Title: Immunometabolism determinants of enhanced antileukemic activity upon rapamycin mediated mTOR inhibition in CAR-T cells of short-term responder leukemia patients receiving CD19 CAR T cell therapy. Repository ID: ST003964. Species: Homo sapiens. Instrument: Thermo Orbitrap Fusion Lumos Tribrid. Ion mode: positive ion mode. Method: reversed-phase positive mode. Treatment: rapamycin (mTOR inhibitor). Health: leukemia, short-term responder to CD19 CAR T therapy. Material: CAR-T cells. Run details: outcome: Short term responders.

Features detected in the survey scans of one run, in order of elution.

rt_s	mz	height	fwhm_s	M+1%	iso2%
816	490.3011	3.9e5	71	-	-
816	550.3223	3.1e5	24	-	-
817	674.5049	1.2e6	6	37	-
817	326.3783	7.2e5	3	-	-
817	557.2931	7.1e5	90	-	-
817	597.3251	4.4e5	77	-	-
817	418.2803	3.6e5	3	-	-
817	153.1274	3.4e5	63	-	-
817	532.3120	3.1e5	12	-	-
817	417.2103	2.9e5	7	-	-
817	269.2485	2.8e5	4	-	-
817	191.1795	5.4e5	7	-	-
817	279.1207	3.9e5	21	-	-
817	386.2903	3.9e5	13	-	-
817	221.1174	3.5e5	44	-	-
817	244.2273	3.3e5	2	-	-
818	628.1841	1.1e6	4	-	-
818	541.2987	6.7e5	81	-	-
818	370.3549	6.5e5	36	-	-
818	465.2838	4.8e5	94	-	-
818	100.0133	3.4e5	13	-	-
818	525.2676	3.3e5	18	-	-
818	365.1571	3.2e5	16	-	-
818	388.2693	3.1e5	13	-	-
818	511.2898	3.1e5	26	-	-
818	185.1172	3.1e5	7	-	-
819	611.1573	1.5e6	4	31	-
819	403.2319	3.9e5	11	-	-
819	467.2624	7.5e5	159	-	-
819	388.2330	3.9e5	117	-	-
820	270.2428	8.0e5	16	-	-
820	369.2632	4.9e5	26	-	-
820	537.3046	4.3e5	46	-	-
820	299.1855	3.5e5	13	-	-
820	378.2485	3.3e5	12	-	-
821	437.1937	1.9e6	7	27	-
821	432.2382	8.5e5	5	42	-
821	149.0597	6.5e5	6	-	-
821	335.2198	1.7e6	24	20	-
821	378.2122	1.5e6	10	-	-
821	293.2113	5.7e5	102	-	-
821	365.2321	5.4e5	92	-	-
821	371.3267	4.0e5	6	-	-
821	337.1049	3.8e5	4	-	-
821	543.2779	3.0e5	8	-	-
822	170.0964	6.6e5	4	-	-
822	363.2172	2.8e5	5	-	-
822	392.2646	2.8e5	10	-	-
822	323.2211	4.3e5	40	-	-
822	318.2641	4.0e5	8	-	-
822	689.3716	3.1e5	6	-	-
823	186.1853	8.1e5	5	-	-
823	277.2162	6.0e5	24	-	-
823	388.3421	3.6e5	6	-	-
823	418.2802	3.5e5	6	-	-
823	107.0855	3.1e5	18	-	-
823	229.1437	2.9e5	7	-	-
824	265.2163	7.6e5	36	-	-
824	288.2535	5.1e5	2	-	-
824	492.2805	4.3e5	64	-	-
824	165.1637	3.9e5	8	-	-
824	167.1430	3.1e5	5	-	-
824	241.1799	3.0e5	4	-	-
824	325.2374	6.1e5	10	-	-
824	591.2991	3.1e5	4	-	-
825	288.1961	4.7e5	3	-	-
825	655.3673	3.0e5	3	-	-
825	330.2275	2.8e5	5	-	-
825	298.2743	3.6e5	3	-	-
826	407.2047	3.2e5	18	-	-
827	430.3891	5.5e5	4	-	-
827	571.3089	4.4e5	99	-	-
827	356.2793	4.0e5	4	-	-
827	259.1904	3.9e5	2	-	-
827	446.2750	3.6e5	72	-	-
827	243.1228	3.3e5	41	-	-
827	263.2004	3.0e5	4	-	-
827	315.1804	2.9e5	5	-	-
827	825.5832	2.8e5	11	-	-
827	300.2536	6.0e5	13	-	-
827	339.2529	5.7e5	13	-	-
827	479.2625	4.1e5	28	-	-
827	467.2253	3.7e5	52	-	-
827	404.2281	3.7e5	16	-	-
827	814.6877	3.3e5	7	-	-
827	511.2894	3.1e5	7	-	-
827	388.2696	3.0e5	4	-	-
828	367.2474	4.5e5	52	-	-
828	583.3460	4.1e5	32	-	-
828	153.0546	3.6e5	127	-	-
828	772.5487	3.1e5	5	-	-
828	283.2268	6.4e5	25	-	-
828	423.1995	5.8e5	76	-	-
828	599.3406	4.6e5	70	-	-
828	475.2518	3.7e5	7	-	-
828	409.1835	3.4e5	11	-	-
828	421.2205	3.0e5	13	-	-
828	527.2466	2.9e5	8	-	-
829	382.3163	1.5e6	4	-	-
829	525.3044	5.3e5	72	-	-
829	407.2422	5.0e5	87	-	-
829	371.1679	3.8e5	59	-	-
829	287.1482	3.6e5	46	-	-
829	471.2577	3.4e5	56	-	-
829	100.0134	2.8e5	10	-	-
829	155.0703	2.8e5	23	-	-
830	688.3458	4.9e5	4	-	-
830	374.2901	4.2e5	23	-	-
830	369.1523	3.7e5	6	-	-
830	103.0753	3.6e5	3	-	-
830	379.2469	3.6e5	60	-	-
830	451.3046	3.1e5	15	-	-
830	299.1856	3.0e5	6	-	-
830	527.2836	3.0e5	13	-	-
830	312.3628	7.7e5	4	-	-
830	475.2148	2.9e5	4	-	-
830	479.3005	2.8e5	17	-	-
831	384.2958	6.9e5	4	-	-
831	343.2113	3.6e5	20	-	-
831	421.2590	3.5e5	10	-	-
831	338.2175	3.4e5	17	-	-
831	163.1481	3.0e5	30	-	-
831	346.1862	2.9e5	4	-	-
831	571.2722	2.9e5	7	-	-
831	437.1938	4.6e5	4	-	-
831	439.2694	3.9e5	81	-	-
831	145.1012	3.7e5	23	-	-
831	384.3109	3.0e5	20	-	-
832	664.3461	1.6e6	5	36	-
832	823.5664	2.8e5	6	-	-
833	319.2265	3.6e5	4	-	-
833	449.2521	3.3e5	10	-	-
833	297.0828	1.9e6	4	-	-
833	299.0619	5.7e5	4	-	-
833	248.0591	5.0e5	3	-	-
833	224.0634	4.4e5	4	-	-
833	281.0511	3.6e5	3	-	-
833	100.0132	3.1e5	6	-	-
833	813.6200	2.8e5	7	-	-
834	494.2069	1.3e6	4	-	-
834	732.5472	1.2e6	5	48	-
834	550.3223	4.5e5	12	-	-
834	335.2583	4.1e5	12	-	-
834	445.2414	3.8e5	68	-	-
834	418.2802	3.2e5	7	-	-
834	101.5087	3.3e5	9	-	-
834	313.2008	3.3e5	7	-	-
834	448.2909	2.8e5	5	-	-
835	177.0911	3.5e5	13	-	-
835	376.1967	3.1e5	5	-	-
835	253.2163	2.8e5	20	-	-
835	325.1260	2.8e5	9	-	-
835	348.2381	3.7e5	31	-	-
835	444.3322	3.7e5	10	-	-
835	286.1650	3.0e5	9	-	-
836	241.1781	5.4e5	5	-	-
836	515.2832	5.0e5	62	-	-
836	483.2946	4.8e5	79	-	-
836	400.3058	3.9e5	7	-	-
836	537.3053	3.6e5	11	-	-
836	569.2938	3.5e5	14	-	-
836	405.2628	3.4e5	11	-	-
836	407.2785	3.4e5	35	-	-
836	391.2843	3.4e5	4	-	-
836	369.2631	3.2e5	7	-	-
836	446.3115	3.1e5	8	-	-
836	392.2646	3.0e5	9	-	-
837	323.2582	6.0e5	30	-	-
837	383.2793	4.9e5	14	-	-
837	379.2837	3.3e5	4	-	-
837	655.3670	3.0e5	2	-	-
837	233.1538	3.0e5	13	-	-
837	203.1431	2.9e5	8	-	-
837	271.1902	2.8e5	7	-	-
837	421.2587	4.1e5	9	-	-
837	393.2267	3.2e5	7	-	-
837	430.3164	3.1e5	24	-	-
837	451.2312	2.8e5	8	-	-
838	325.2011	1.5e6	10	-	-
838	351.2528	5.1e5	58	-	-
838	416.2646	3.8e5	34	-	-
838	544.3411	3.8e5	11	-	-
838	165.1274	3.6e5	98	-	-
838	395.2425	3.6e5	4	-	-
838	345.1311	2.9e5	7	-	-
838	437.2889	2.8e5	4	-	-
839	555.2775	5.1e5	104	-	-
839	459.2575	4.4e5	44	-	-
839	451.2686	4.0e5	79	-	-
839	550.3224	3.8e5	21	-	-
839	237.1116	3.6e5	8	-	-
839	364.1967	3.5e5	39	-	-
839	448.2909	3.2e5	4	-	-
839	493.2809	2.8e5	5	-	-
839	327.2531	9.4e5	7	-	-
839	349.2358	7.4e5	8	-	-
839	363.2515	4.3e5	12	-	-
839	346.1860	2.9e5	10	-	-
840	690.3618	3.9e5	2	-	-
840	185.1172	3.5e5	15	-	-
840	343.2114	2.8e5	8	-	-
841	526.2925	2.0e6	5	40	-
841	458.4206	1.1e6	6	36	-
841	337.2015	3.8e5	8	-	-
841	211.0964	3.2e5	11	-	-
841	319.2633	3.1e5	5	-	-
842	255.2320	7.8e5	7	-	-
842	169.9773	3.6e5	5	-	-
842	581.3306	3.4e5	44	-	-
842	467.2255	3.4e5	14	-	-
842	237.2215	3.3e5	7	-	-
842	184.1122	5.0e5	2	-	-
842	790.5583	4.6e5	18	-	-
842	444.2284	4.0e5	13	-	-
842	194.1176	3.4e5	24	-	-
842	409.1838	3.1e5	9	-	-
842	256.1545	3.1e5	11	-	-
842	509.3103	2.9e5	13	-	-
842	276.1806	2.8e5	6	-	-
843	327.0782	1.4e6	4	-	-
843	513.2672	6.6e5	180	-	-
843	427.2690	5.5e5	59	-	-
843	411.2744	4.9e5	57	-	-
843	309.2427	4.4e5	31	-	-
843	359.2063	3.5e5	11	-	-
843	510.2910	3.3e5	14	-	-
843	386.2903	2.9e5	4	-	-
843	388.2694	3.4e5	7	-	-
844	524.2742	4.3e5	4	-	-
844	165.9829	3.6e5	67	-	-
845	361.2738	1.2e6	5	-	-
845	321.1685	3.3e5	7	-	-
845	169.1223	4.2e5	17	-	-
845	229.1436	3.3e5	8	-	-
845	145.1012	2.9e5	8	-	-
846	413.2156	6.3e5	123	-	-
846	314.2693	5.0e5	6	-	-
846	155.0703	3.2e5	14	-	-
846	116.0526	9.9e5	125	-	-
846	319.2254	5.4e5	11	-	-
846	158.1540	3.9e5	35	-	-
846	527.2464	3.6e5	10	-	-
846	421.2935	3.2e5	5	-	-
846	100.0135	3.1e5	6	-	-
847	342.3002	5.9e5	9	-	-
847	293.1367	4.2e5	27	-	-
847	559.3089	4.2e5	14	-	-
847	243.1952	3.9e5	25	-	-
847	328.2482	3.2e5	3	-	-
847	462.3064	3.1e5	6	-	-
848	790.5888	8.9e5	5	53	-
848	277.1796	4.5e5	14	-	-
848	539.3206	4.4e5	30	-	-
848	299.1855	3.0e5	17	-	-
848	519.2776	2.9e5	5	-	-
848	315.1804	3.2e5	10	-	-
848	521.3103	3.0e5	7	-	-
849	200.2009	2.0e6	6	17	-
849	692.3411	4.2e5	3	-	-
849	122.0989	4.1e5	18	-	-
849	511.2895	3.9e5	11	-	-
849	300.1808	3.8e5	51	-	-
849	321.2790	3.7e5	21	-	-
849	222.1491	3.7e5	8	-	-
849	409.2948	3.7e5	15	-	-
849	290.1964	3.5e5	4	-	-
849	463.3050	3.5e5	17	-	-
849	615.3349	2.8e5	7	-	-
849	321.2423	5.7e5	19	-	-
849	195.1744	4.6e5	2	-	-
849	555.3149	4.0e5	32	-	-
849	366.3003	3.8e5	6	-	-
849	177.0910	3.3e5	9	-	-
849	368.3160	3.3e5	9	-	-
849	439.1942	3.2e5	18	-	-
849	340.3940	3.1e5	2	-	-
850	269.2112	1.2e6	6	-	-
850	286.2379	7.5e5	3	-	-
850	388.3058	5.4e5	19	-	-
850	455.2644	4.4e5	23	-	-
850	449.2889	4.1e5	38	-	-
850	320.1705	3.9e5	11	-	-
850	137.0597	3.6e5	31	-	-
850	581.3300	3.4e5	3	-	-
850	369.1522	3.2e5	10	-	-
850	253.2163	6.0e5	12	-	-
850	499.2889	5.2e5	68	-	-
850	679.4477	5.2e5	33	-	-
850	435.3091	4.4e5	24	-	-
850	302.1600	3.6e5	17	-	-
850	316.2120	3.6e5	16	-	-
850	523.3257	3.1e5	35	-	-
850	421.2205	3.0e5	5	-	-
850	789.6126	2.9e5	7	-	-
851	271.2269	1.9e6	9	18	-
851	335.2581	5.1e5	37	-	-
851	364.1967	4.1e5	21	-	-
851	370.2951	4.0e5	6	-	-
851	235.2057	2.9e5	4	-	-
851	386.1868	2.8e5	7	-	-
852	267.1720	1.7e6	5	-	-
852	353.2687	5.9e5	39	-	-
852	703.5079	5.5e5	15	-	-
852	367.2841	4.1e5	8	-	-
852	631.3300	3.7e5	13	-	-
852	365.1572	3.4e5	30	-	-
852	343.2112	3.2e5	6	-	-
852	229.1436	3.1e5	8	-	-
852	518.3325	2.9e5	9	-	-
852	528.3081	1.9e6	5	26	-
852	451.3042	5.2e5	37	-	-
852	379.1729	4.6e5	54	-	-
852	387.2897	3.9e5	3	-	-
852	321.1685	3.2e5	8	-	-
853	204.1383	8.8e5	4	-	-
853	418.2798	3.8e5	11	-	-
853	613.3196	3.7e5	4	-	-
853	464.2490	3.1e5	7	-	-
854	249.1850	7.5e5	5	-	-
854	534.3276	4.6e5	46	-	-
854	704.0093	4.0e5	11	-	-
854	276.1806	3.7e5	8	-	-
854	462.3065	3.6e5	5	-	-
854	105.9537	3.5e5	4	-	-
854	227.2008	3.1e5	3	-	-
855	415.2322	3.8e5	35	-	-
855	223.0638	3.4e5	6	-	-
855	525.1803	1.5e6	4	-	-
855	681.4937	7.9e5	10	71	-
855	464.2854	4.1e5	70	-	-
855	270.2427	4.0e5	14	-	-
855	207.0175	3.5e5	9	-	-
855	330.2275	3.4e5	9	-	-
855	325.2374	3.0e5	4	-	-
856	241.2164	6.2e5	8	-	-
856	101.5087	3.9e5	15	-	-
856	395.2431	3.4e5	5	-	-
856	421.2934	3.2e5	7	-	-
856	449.3256	3.1e5	5	-	-
856	305.2475	3.1e5	7	-	-
856	115.9640	6.8e5	151	-	-
856	379.2832	6.4e5	12	-	-
856	221.1173	4.7e5	18	-	-
856	255.2320	4.3e5	7	-	-
856	554.2879	4.2e5	2	-	-
856	437.2537	3.4e5	5	-	-
857	659.4820	1.0e6	13	89	-
857	243.1227	5.1e5	29	-	-
857	507.2937	3.4e5	8	-	-
857	735.5737	3.4e5	9	-	-
857	449.2893	3.4e5	6	-	-
857	587.3041	3.3e5	12	-	-
857	474.2701	3.3e5	7	-	-
858	409.1839	4.6e5	2	-	-
858	372.2743	4.1e5	7	-	-
858	395.1679	3.9e5	7	-	-
858	439.1942	3.6e5	10	-	-
858	823.5668	3.6e5	4	-	-
858	480.2803	3.3e5	5	-	-
858	163.1481	3.1e5	5	-	-
858	271.1904	3.1e5	5	-	-
858	763.5939	2.9e5	4	-	-
858	495.2570	5.0e5	123	-	-
858	365.1361	4.1e5	3	-	-
858	338.2176	4.0e5	28	-	-
858	535.2718	3.8e5	4	-	-
858	323.2213	3.2e5	4	-	-
859	163.0753	1.0e6	6	-	-
859	393.2628	6.4e5	78	-	-
859	315.1803	4.8e5	14	-	-
859	298.2742	4.4e5	3	-	-
859	815.6964	4.1e5	14	-	-
859	471.2581	3.1e5	10	-	-
859	355.2845	1.6e6	17	21	-
859	355.0700	6.0e5	9	-	-
859	481.2784	5.4e5	107	-	-
859	460.2907	5.3e5	54	-	-
859	407.2787	4.7e5	22	-	-
859	194.1175	3.9e5	7	-	-
859	290.1965	3.5e5	18	-	-
860	377.2669	8.3e5	17	-	-
860	411.3106	4.6e5	17	-	-
860	178.1227	4.3e5	60	-	-
860	207.1015	4.0e5	4	-	-
860	510.2910	3.8e5	15	-	-
860	569.2934	3.7e5	18	-	-
860	256.1544	3.5e5	3	-	-
860	599.3406	3.3e5	9	-	-
860	281.2112	3.2e5	8	-	-
861	372.3107	6.0e5	16	-	-
861	447.0993	5.5e5	10	-	-
861	439.2699	4.8e5	7	-	-
861	445.2413	4.4e5	18	-	-
861	214.2165	4.1e5	4	-	-
861	395.2430	3.2e5	7	-	-
861	484.3635	2.9e5	5	-	-
861	504.3097	4.7e5	4	-	-
861	485.2359	4.4e5	100	-	-
861	423.2743	4.1e5	72	-	-
861	366.2122	3.9e5	13	-	-
